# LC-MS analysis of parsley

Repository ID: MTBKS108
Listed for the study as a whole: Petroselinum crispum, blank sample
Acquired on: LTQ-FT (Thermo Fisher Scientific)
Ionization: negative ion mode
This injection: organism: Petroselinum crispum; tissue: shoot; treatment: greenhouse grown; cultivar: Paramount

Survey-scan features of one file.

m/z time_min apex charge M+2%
375.114 12.14 5.0e4 - -
535.150 12.14 4.3e4 - -
245.043 12.14 3.3e4 - -
601.137 12.14 3.3e4 - -
649.230 12.14 2.6e4 - -
526.116 12.14 1.8e4 - -
215.033 12.19 1.4e5 - -
650.213 12.19 1.2e5 - -
277.033 12.19 5.9e4 - -
405.125 12.19 5.7e4 - -
217.030 12.19 5.2e4 - -
491.179 12.24 2.7e4 - -
219.046 12.36 6.4e4 - -
399.127 12.36 5.8e4 - -
377.129 12.36 3.8e4 - -
409.156 12.41 1.1e5 - -
327.141 12.41 3.9e4 - -
528.131 12.41 3.2e4 - -
363.150 12.41 3.2e4 - -
279.048 12.46 6.4e4 - -
421.156 12.46 2.7e4 - -
519.179 12.51 1.5e5 1 -
347.119 12.51 1.4e5 1 -
239.077 12.51 1.4e5 - -
419.140 12.51 1.2e5 - -
441.102 12.51 1.2e5 - -
489.193 12.51 8.0e4 - -
537.166 12.51 7.1e4 - -
179.056 12.51 6.5e4 - -
175.047 12.51 1.5e4 - -
387.114 12.57 1.5e5 - -
883.269 12.57 1.1e5 - -
1023.346 12.57 1.1e5 1 -
699.219 12.57 1.0e5 - -
379.101 12.57 9.8e4 - -
649.231 12.57 9.7e4 - -
731.244 12.57 9.5e4 - -
1007.331 12.57 9.1e4 - -
945.264 12.57 8.3e4 1 -
583.207 12.57 5.6e4 - -
341.109 12.57 5.1e4 - -
863.305 12.57 4.9e4 - -
209.067 12.57 3.9e4 - -
417.126 12.57 3.5e4 - -
750.250 12.62 1.0e5 1 -
637.193 12.62 8.3e4 - -
697.203 12.62 4.8e4 - -
1013.349 12.62 4.3e4 - -
1083.344 12.62 3.4e4 - -
727.218 12.62 2.5e4 - -
917.260 12.62 2.3e4 - -
636.194 12.62 2.2e4 - -
651.121 12.62 1.8e4 - -
1183.381 12.67 1.4e5 1 17
1173.395 12.67 1.2e5 - -
242.052 12.67 1.1e5 - -
1105.304 12.67 1.0e5 1 -
244.068 12.67 9.5e4 - -
1245.395 12.67 7.2e4 1 -
1011.214 12.67 5.2e4 - -
842.178 12.67 4.6e4 - -
345.103 12.67 4.5e4 - -
943.251 12.67 4.3e4 - -
1216.394 12.67 3.9e4 - -
566.054 12.67 1.8e4 - -
770.158 12.72 1.1e5 - -
1021.333 12.72 5.4e4 - -
749.238 12.72 4.8e4 - -
812.166 12.72 3.7e4 - -
780.164 12.72 3.4e4 - -
880.277 12.76 7.0e4 1 -
1009.220 12.76 4.6e4 - -
479.162 12.79 1.2e5 1 -
720.240 12.79 5.9e4 - -
517.165 12.79 4.5e4 - -
861.290 12.79 3.5e4 - -
265.992 12.79 3.2e4 - -
768.064 12.79 3.0e4 - -
740.152 12.79 2.6e4 - -
608.109 12.79 2.5e4 - -
702.083 12.79 1.1e4 - -
718.225 12.83 8.5e4 - -
507.073 12.83 4.6e4 - -
339.074 12.83 3.9e4 - -
552.184 12.83 3.7e4 - -
690.233 12.83 2.7e4 - -
580.111 12.83 2.6e4 - -
313.114 12.83 2.5e4 - -
610.122 12.83 2.2e4 - -
831.281 12.83 1.9e4 - -
162.940 12.83 1.6e4 - -
521.172 12.86 6.4e4 1 -
449.151 12.86 3.8e4 - -
309.064 12.86 3.2e4 - -
477.062 12.86 2.4e4 - -
338.014 12.86 1.7e4 - -
833.293 12.86 1.6e4 - -
608.025 12.86 1.1e4 - -
1250.412 12.91 1.4e5 1 -
874.227 12.91 3.0e4 - -
771.239 12.91 2.9e4 - -
308.003 12.91 2.8e4 - -
611.204 12.91 2.0e4 - -
346.099 12.98 7.3e4 - -
811.236 12.98 5.2e4 - -
447.135 12.98 4.1e4 - -
208.054 12.98 1.0e4 - -
579.178 13.02 1.4e5 1 -
505.056 13.02 1.1e5 - -
535.151 13.02 9.6e4 - -
909.274 13.02 9.2e4 - -
688.215 13.02 9.0e4 - -
274.105 13.02 6.5e4 - -
859.278 13.02 4.9e4 - -
267.072 13.02 4.8e4 - -
327.093 13.02 3.8e4 - -
951.310 13.02 3.4e4 - -
347.074 13.02 3.3e4 - -
578.095 13.02 3.0e4 - -
193.035 13.02 2.4e4 - -
434.115 13.02 1.9e4 - -
689.187 13.06 1.5e5 - -
721.198 13.06 9.0e4 - -
720.204 13.06 7.8e4 - -
1014.317 13.10 4.1e4 - -
672.195 13.10 3.8e4 - -
385.099 13.19 2.4e4 - -
417.127 13.19 1.4e4 - -
377.086 13.23 1.3e5 1 33
736.702 13.23 2.6e4 - -
387.068 13.23 1.9e4 - -
404.044 13.23 1.6e4 - -
404.169 13.23 1.4e4 - -
727.214 13.27 7.3e4 - -
729.430 13.27 3.2e4 - -
729.020 13.27 2.1e4 - -
730.074 13.27 1.9e4 - -
1413.458 13.31 4.9e4 - -
426.125 13.31 2.6e4 - -
729.533 13.31 1.6e4 - -
729.482 13.31 1.5e4 - -
1069.306 13.31 1.2e4 - -
732.708 13.35 4.1e4 - -
681.207 13.35 3.2e4 - -
505.141 13.35 2.5e4 - -
491.125 13.39 5.1e4 - -
768.243 13.39 3.7e4 - -
431.104 13.39 3.4e4 - -
161.046 13.39 1.6e4 - -
1074.329 13.44 1.4e5 2 -
903.264 13.44 1.1e5 2 -
1233.400 13.44 1.1e5 1 -
1061.314 13.44 9.0e4 - -
1245.385 13.44 8.1e4 1 -
1416.945 13.44 4.8e4 - -
591.178 13.48 1.4e5 - -
566.157 13.48 7.2e4 - -
579.175 13.48 3.9e4 - -
209.067 13.53 6.7e4 - -
711.215 13.53 5.0e4 - -
503.161 13.58 1.0e5 - -
531.155 13.58 8.8e4 - -
943.243 13.58 8.8e4 - -
565.161 13.58 4.5e4 - -
237.062 13.58 2.9e4 - -
1105.304 13.64 1.3e5 1 -
925.241 13.64 9.2e4 - -
1007.318 13.64 4.9e4 - -
1267.350 13.64 4.7e4 - -
189.041 13.64 4.1e4 - -
381.102 13.68 2.9e4 - -
191.068 13.68 1.7e4 - -
289.033 13.73 3.6e4 - -
191.044 13.73 1.5e4 - -
486.146 13.78 7.7e4 - -
828.265 13.78 7.1e4 - -
409.279 13.78 2.7e4 - -
439.076 13.83 1.1e5 1 -
863.284 13.83 6.5e4 - -
341.109 13.88 1.3e5 - -
387.114 13.88 1.0e5 - -
489.181 13.88 1.0e5 - -
373.135 13.88 6.0e4 - -
505.176 13.88 1.9e4 - -
609.187 13.93 1.3e5 - -
383.083 13.93 5.8e4 - -
205.036 13.93 5.3e4 - -
684.226 13.93 4.6e4 - -
251.041 13.93 3.8e4 - -
601.130 13.99 1.4e5 - -
563.181 13.99 1.2e5 - -
769.220 14.05 8.6e4 - -
311.098 14.05 4.5e4 - -
873.261 14.05 1.8e4 - -
617.118 14.12 1.5e5 - -
482.108 14.12 1.5e5 - -
471.133 14.12 1.2e5 - -
427.108 14.12 4.8e4 - -
133.014 14.12 4.6e4 - -
191.020 14.12 2.9e4 - -
517.140 14.19 9.3e4 - -
648.193 14.19 5.4e4 - -
607.164 14.19 4.7e4 - -
637.174 14.27 5.7e4 1 -
347.002 14.27 2.3e4 - -
645.185 14.32 3.6e4 1 -
304.991 14.32 2.1e4 - -
364.088 14.32 1.8e4 - -
615.114 14.32 1.5e4 - -
227.077 14.32 1.0e4 - -
318.076 14.32 1.0e4 - -
530.173 14.37 3.4e4 - -
188.057 14.37 2.8e4 - -
759.121 14.37 2.1e4 - -
647.107 14.37 1.5e4 - -
486.147 14.37 1.0e4 - -
809.221 14.42 2.1e4 1 -
541.105 14.42 9.8e3 - -
379.051 14.48 5.7e4 1 -
510.104 14.48 1.6e4 - -
721.159 14.48 1.5e4 - -
269.045 14.48 1.4e4 - -
621.034 14.48 1.0e4 - -
374.997 14.52 4.3e4 - -
803.078 14.57 2.7e4 - -
825.067 14.57 1.5e4 - -
237.062 14.57 9.4e3 - -
649.028 14.61 8.3e4 - -
749.160 14.61 6.4e4 1 -
849.213 14.61 3.0e4 - -
460.965 14.61 3.0e4 - -
771.143 14.61 9.7e3 - -
677.163 14.61 9.6e3 - -
707.187 14.66 9.0e4 1 9
991.142 14.66 3.9e4 1 23
459.957 14.66 2.8e4 - -
686.984 14.66 1.8e4 - -
1029.095 14.66 1.8e4 - -
889.268 14.66 1.6e4 - -
885.086 14.66 1.5e4 - -
395.046 14.66 1.4e4 - -
853.052 14.66 1.3e4 - -
891.008 14.66 1.2e4 - -
542.971 14.66 1.1e4 - -
338.942 14.66 9.4e3 - -
1129.229 14.72 5.2e4 1 22
1049.308 14.72 1.2e4 - -
643.110 14.78 3.7e4 1 -
851.228 14.78 2.5e4 1 -
1167.187 14.78 1.2e4 - -
681.060 14.83 2.9e4 - -
717.110 14.88 3.4e4 1 -
1229.377 14.88 1.2e4 - -
925.205 14.93 3.6e4 1 19
601.133 14.93 1.6e4 - -
1023.177 14.93 1.4e4 - -
583.092 14.93 1.1e4 - -
757.114 14.93 9.5e3 - -
487.129 14.97 3.2e4 1 -
607.170 14.97 1.6e4 - -
445.120 15.02 7.3e4 1 -
647.204 15.02 3.5e4 1 -
304.992 15.02 1.8e4 - -
446.122 15.02 1.1e4 - -
989.346 15.07 1.1e4 - -
895.198 15.07 1.0e4 - -
685.181 15.13 3.4e4 1 -
857.241 15.13 2.4e4 1 -
377.086 15.13 1.3e4 - -
829.238 15.13 1.0e4 - -
787.234 15.13 9.8e3 - -
515.125 15.19 8.3e4 1 -
551.182 15.19 4.9e4 1 -
817.243 15.19 4.4e4 1 -
647.105 15.19 2.3e4 1 -
404.105 15.19 2.2e4 - -
173.009 15.19 1.2e4 - -
989.206 15.19 1.2e4 - -
638.182 15.19 1.0e4 - -
893.292 15.19 9.8e3 - -
546.207 15.19 9.7e3 - -
859.262 15.19 9.7e3 - -
782.196 15.24 3.6e4 - -
565.047 15.24 2.9e4 1 -
719.201 15.24 1.7e4 - -
611.058 15.24 1.4e4 - -
746.222 15.24 1.3e4 - -
1027.300 15.24 1.3e4 - -
943.242 15.24 1.1e4 - -
579.139 15.29 1.2e4 - -
775.115 15.29 1.1e4 - -
913.206 15.35 1.8e4 1 -
1255.328 15.35 9.5e3 - -
1124.311 15.35 9.5e3 - -
705.109 15.40 2.6e4 1 -
225.062 15.40 2.0e4 - -
557.094 15.40 9.7e3 - -
729.228 15.45 2.0e4 - -
801.072 15.45 1.4e4 - -
781.192 15.51 1.2e5 - -
669.060 15.51 3.6e4 1 -
1123.317 15.51 2.6e4 1 23
388.118 15.51 1.4e4 - -
179.056 15.51 1.1e4 - -
341.109 15.56 7.2e4 - -
1217.366 15.56 2.7e4 1 20
1011.176 15.56 2.3e4 1 24
783.204 15.56 1.6e4 - -
839.226 15.56 1.4e4 1 -
973.224 15.56 1.0e4 - -
586.047 15.56 1.0e4 - -
439.076 15.63 1.0e5 1 4
695.187 15.63 4.5e4 1 10
861.085 15.63 1.5e4 - -
1121.195 15.63 1.4e4 1 -
763.116 15.69 1.4e5 1 17
875.249 15.69 1.0e5 1 -
387.114 15.69 9.2e4 - -
1105.230 15.69 4.5e4 1 27
749.119 15.69 9.5e3 - -
631.109 15.74 2.9e4 1 -
779.077 15.74 2.6e4 1 -
971.105 15.74 1.3e4 - -
877.195 15.74 1.2e4 - -
458.958 15.74 1.0e4 - -
342.112 15.74 1.0e4 - -
421.002 15.79 1.3e5 1 8
383.046 15.79 3.0e4 1 -
955.141 15.79 1.2e4 - -
747.139 15.79 1.1e4 - -
993.098 15.84 1.6e4 - -
628.991 15.89 2.3e4 1 -
778.071 15.89 2.2e4 - -
405.029 15.89 1.4e4 - -
407.004 15.89 1.0e4 - -
613.027 15.94 3.7e4 1 13
650.984 15.94 2.3e4 - -
436.965 15.94 1.9e4 1 14
518.973 16.06 1.0e4 - -
435.957 16.12 2.0e4 - -
627.985 16.29 9.9e3 - -
362.997 16.71 2.1e4 - -
637.181 16.96 1.6e4 1 -
647.105 17.04 9.6e3 1 -
304.992 17.18 1.6e4 - -
517.140 18.35 3.7e4 1 -
351.057 18.35 1.4e4 - -
175.025 18.44 3.4e4 1 -
347.002 18.44 1.2e4 - -
470.151 18.64 2.4e4 - -
343.124 19.93 1.9e4 1 -
297.119 19.93 1.7e4 - -
549.166 20.29 1.1e5 1 6
503.161 20.29 7.4e4 1 5
637.181 20.29 3.1e4 1 -
632.203 20.29 1.4e4 - -
601.133 20.29 1.2e4 1 -
679.192 20.29 9.6e3 - -
643.171 20.35 5.2e4 1 14
297.119 20.57 9.4e4 1 -
343.124 20.57 9.1e4 1 -
426.162 20.57 1.3e4 - -
603.177 20.66 8.9e4 1 -
519.156 20.66 4.0e4 - -
313.114 20.66 3.3e4 - -
207.051 20.66 3.0e4 1 -
505.177 20.66 2.2e4 - -
265.057 20.66 1.4e4 - -
221.030 20.66 1.4e4 - -
311.098 20.66 1.0e4 - -
441.089 20.74 5.4e4 - -
475.166 20.74 3.9e4 - -
429.161 20.74 1.6e4 - -
738.243 20.74 1.3e4 - -
281.088 20.74 1.1e4 - -
325.114 20.74 1.0e4 - -
427.109 20.83 1.3e4 - -
173.009 20.99 1.5e4 - -
402.992 20.99 9.6e3 - -
203.020 21.08 5.5e4 1 -
407.046 21.08 2.4e4 - -
433.002 21.08 2.1e4 - -
421.002 21.15 6.4e4 1 9
383.046 21.15 3.2e4 - -
613.027 21.15 2.8e4 1 -
395.046 21.15 2.2e4 1 -
628.990 21.15 2.0e4 - -
625.027 21.15 1.9e4 - -
877.206 21.15 1.6e4 - -
405.029 21.15 1.5e4 - -
853.206 21.15 1.4e4 1 -
447.958 21.15 1.4e4 - -
448.965 21.15 1.0e4 - -
533.135 21.15 9.6e3 - -
435.957 21.24 2.8e4 1 -
627.984 21.24 1.5e4 - -
591.214 21.38 1.2e4 - -
487.130 21.38 1.1e4 - -
499.130 21.38 9.4e3 - -
295.103 21.46 8.8e4 1 2
